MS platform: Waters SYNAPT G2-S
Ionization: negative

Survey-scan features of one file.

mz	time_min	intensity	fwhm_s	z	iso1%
257.114	0.79	4.3e3	3	-	-
188.986	0.80	2.1e4	3	-	-
204.981	0.80	1.9e4	3	-	-
277.059	0.80	7.7e3	4	-	-
180.067	0.80	4.6e3	5	-	-
201.038	0.82	1.3e5	3	1	5
89.025	0.82	5.5e4	3	-	-
242.076	0.82	2.3e4	4	-	-
236.021	0.82	1.4e4	4	-	-
260.057	0.82	7.6e3	3	-	-
130.062	0.82	6.6e3	4	-	-
200.055	0.82	5.4e3	5	-	-
230.065	0.82	4.5e3	5	-	-
337.013	0.84	5.4e3	3	-	-
157.012	0.85	2.4e4	5	-	-
292.986	0.85	1.4e4	4	1	6
360.973	0.85	7.2e3	4	1	10
225.000	0.85	6.3e3	5	-	-
154.062	0.87	4.7e3	9	1	8
112.986	0.89	6.6e4	7	1	2
248.960	0.89	5.6e4	7	1	4
180.973	0.89	2.3e4	7	-	-
384.935	0.89	1.4e4	7	1	8
468.896	0.89	1.2e4	7	1	8
264.934	0.89	9.4e3	7	-	-
484.869	0.89	6.8e3	7	-	-
704.805	0.89	4.4e3	6	1	12
316.947	0.91	3.3e4	7	1	6
332.921	0.91	1.4e4	7	1	6
400.909	0.91	1.2e4	7	-	-
452.922	0.91	8.6e3	7	1	8
536.883	0.91	8.3e3	6	1	9
620.844	0.91	6.8e3	6	1	11
552.857	0.91	6.7e3	7	1	9
604.870	0.91	5.4e3	7	-	-
416.883	0.91	5.2e3	7	-	-
520.909	0.91	4.5e3	7	-	-
688.831	0.91	4.3e3	6	1	14
756.818	0.91	4.3e3	6	1	14
772.791	0.91	4.2e3	6	1	15
174.956	0.95	4.3e3	4	-	-
201.038	1.05	1.7e4	4	-	-
89.024	1.05	7.7e3	5	-	-
135.031	1.07	7.1e4	4	1	5
128.036	1.07	2.4e4	4	-	-
167.021	1.07	2.1e4	4	-	-
286.055	1.07	1.0e4	3	-	-
92.026	1.07	1.0e4	4	-	-
240.049	1.07	9.2e3	3	-	-
247.045	1.07	5.5e3	4	-	-
151.026	1.09	1.9e5	6	1	5
108.020	1.09	1.0e4	6	-	-
302.050	1.09	6.2e3	5	-	-
263.040	1.09	6.0e3	5	1	11
325.041	1.11	2.0e4	5	1	14
611.142	1.11	4.8e3	7	1	25
243.062	1.19	1.4e4	6	1	10
180.067	1.24	1.7e4	5	1	9
256.116	1.40	1.6e4	12	1	13
229.069	1.40	1.1e4	5	-	-
103.040	1.40	6.3e3	18	1	6
130.087	1.45	1.8e4	22	-	-
267.073	1.55	1.1e5	8	1	10
335.060	1.55	1.1e4	9	1	13
135.031	1.55	4.7e3	8	-	-
557.134	1.55	4.6e3	6	1	28
283.164	1.57	1.3e4	12	1	14
198.075	1.57	1.1e4	14	-	-
420.149	1.57	1.0e4	6	1	19
204.981	2.13	5.8e3	10	1	9
283.068	2.28	5.7e3	8	1	15
164.072	2.60	3.7e4	9	1	9
351.132	2.60	1.3e4	6	1	20
147.045	2.60	5.9e3	9	1	15
294.029	2.60	4.7e3	14	1	21
232.059	2.61	2.0e4	10	1	11
188.986	2.61	1.0e4	9	1	7
218.104	3.05	7.5e3	5	1	12
172.991	3.12	8.2e3	9	1	8
432.173	3.15	8.6e3	6	1	21
203.083	3.65	2.1e4	6	1	13
271.070	3.65	1.3e4	6	1	14
225.064	3.65	6.1e3	6	1	21
190.051	3.81	8.8e3	7	1	11
281.111	3.85	6.0e3	8	1	12
239.997	3.93	7.7e3	6	1	10
160.041	3.93	4.4e3	13	1	11
305.070	4.15	9.7e3	4	1	11
327.051	4.15	4.8e3	4	-	-
206.046	4.20	1.0e4	5	1	13
162.056	4.20	7.7e3	6	-	-
213.964	4.31	7.7e3	11	1	12
211.018	4.38	4.2e3	11	-	-
285.170	4.83	2.9e4	5	1	16
353.158	4.83	9.4e3	7	1	14
160.041	4.90	1.2e5	5	1	8
190.051	5.03	4.3e3	5	1	11
112.986	5.16	7.1e3	286	-	-
287.186	5.18	9.2e3	6	1	16
743.403	5.19	4.9e3	6	1	41
243.124	5.26	7.2e3	5	1	14
265.106	5.26	5.3e3	5	1	14
211.018	5.31	8.0e3	7	1	8
229.144	5.31	5.4e3	6	1	14
162.056	5.38	8.4e3	6	1	11
233.043	5.48	1.0e4	7	1	12
165.056	5.48	7.0e3	6	1	8
195.064	5.48	6.3e3	6	1	9
255.025	5.48	4.7e3	8	1	8
615.345	5.48	4.5e3	6	1	38
323.012	5.48	4.4e3	7	1	16
397.063	5.48	4.4e3	5	1	18
173.082	5.50	4.8e3	6	-	-
333.007	5.54	2.4e4	8	1	16
253.050	5.54	1.1e4	7	1	15
187.038	5.54	4.7e3	9	1	11
174.956	5.58	8.1e3	253	-	-
248.960	5.68	6.0e3	226	-	-
319.064	5.84	1.2e4	5	1	18
163.034	5.96	4.8e3	9	1	13
500.268	5.99	5.6e3	4	1	25
337.038	6.04	9.8e4	11	1	14
321.043	6.07	1.1e5	7	1	13
838.387	6.07	6.5e4	6	1	37
343.025	6.07	1.0e4	8	1	15
906.374	6.07	6.4e3	5	1	45
257.082	6.07	4.5e3	10	1	20
676.335	6.09	1.2e5	5	1	30
349.002	6.09	2.4e4	7	1	18
744.322	6.09	9.5e3	6	1	39
698.316	6.09	8.1e3	5	1	36
860.368	6.09	4.7e3	6	1	53
808.377	6.11	7.1e3	5	1	42
836.371	6.14	5.5e3	7	1	43
440.255	6.14	4.4e3	5	1	28
674.319	6.16	7.7e3	8	1	39
530.278	6.18	8.3e3	4	1	27
271.061	6.21	1.7e4	6	1	19
359.124	6.21	4.4e3	5	-	-
552.267	6.21	4.2e3	5	-	-
297.134	6.23	8.9e3	5	1	12
241.073	6.26	5.1e3	5	-	-
646.325	6.27	4.6e3	6	1	42
377.069	6.29	1.1e4	7	1	18
269.045	6.31	1.1e5	5	1	12
209.079	6.31	1.7e4	4	1	9
187.098	6.31	1.5e4	5	1	10
329.102	6.31	6.1e3	5	1	25
277.066	6.31	4.7e3	5	-	-
360.148	6.34	1.9e4	4	1	18
352.122	6.36	5.0e3	4	-	-
436.223	6.39	5.4e3	8	1	33
510.251	6.41	4.9e3	5	1	31
514.283	6.44	1.3e6	9	1	26
582.270	6.44	1.1e5	9	1	25
650.256	6.44	1.4e4	9	1	31
1051.553	6.44	1.1e4	7	1	61
718.244	6.44	9.2e3	9	1	33
786.230	6.44	5.5e3	9	-	-
335.059	6.49	1.1e4	4	1	13
253.050	6.49	5.2e3	4	-	-
512.267	6.54	2.5e5	5	1	24
580.254	6.54	2.4e4	5	1	31
648.241	6.54	4.8e3	5	1	33
150.002	6.58	6.6e3	5	-	-
498.288	6.59	1.5e4	5	1	29
287.055	6.62	6.4e3	9	1	17
253.050	6.64	3.3e5	5	1	12
255.066	6.69	8.5e4	4	1	13
439.187	6.69	6.8e3	11	-	-
333.170	6.69	4.7e3	12	1	24
367.067	6.71	2.4e4	4	1	18
367.211	6.71	6.0e3	4	-	-
285.040	6.71	4.6e3	5	1	18
301.144	6.74	2.1e4	3	-	-
257.082	6.76	2.0e5	5	1	12
512.267	6.76	8.9e3	7	1	31
135.045	6.76	4.2e3	5	-	-
283.061	6.78	1.9e4	4	-	-
544.294	6.78	1.1e4	5	1	24
498.288	6.82	1.4e5	5	1	24
566.275	6.82	1.3e4	5	1	30
269.139	6.82	5.5e3	4	-	-
485.220	6.84	1.4e4	4	1	29
299.055	6.84	1.0e4	4	-	-
201.113	6.86	1.3e4	4	1	12
496.272	6.86	9.4e3	5	-	-
223.095	6.86	9.2e3	5	-	-
484.272	6.86	5.6e3	3	1	20
514.283	6.87	1.8e6	4	1	26
582.270	6.87	1.2e5	4	1	25
1051.553	6.87	2.5e4	4	1	54
650.257	6.87	2.0e4	4	1	30
718.244	6.87	1.2e4	4	1	31
786.230	6.87	5.7e3	5	1	35
1119.539	6.87	5.5e3	4	1	59
313.107	6.89	5.2e4	5	1	16
503.336	6.94	4.5e3	5	-	-
510.252	6.96	5.1e3	5	1	35
440.209	6.96	4.6e3	5	1	31
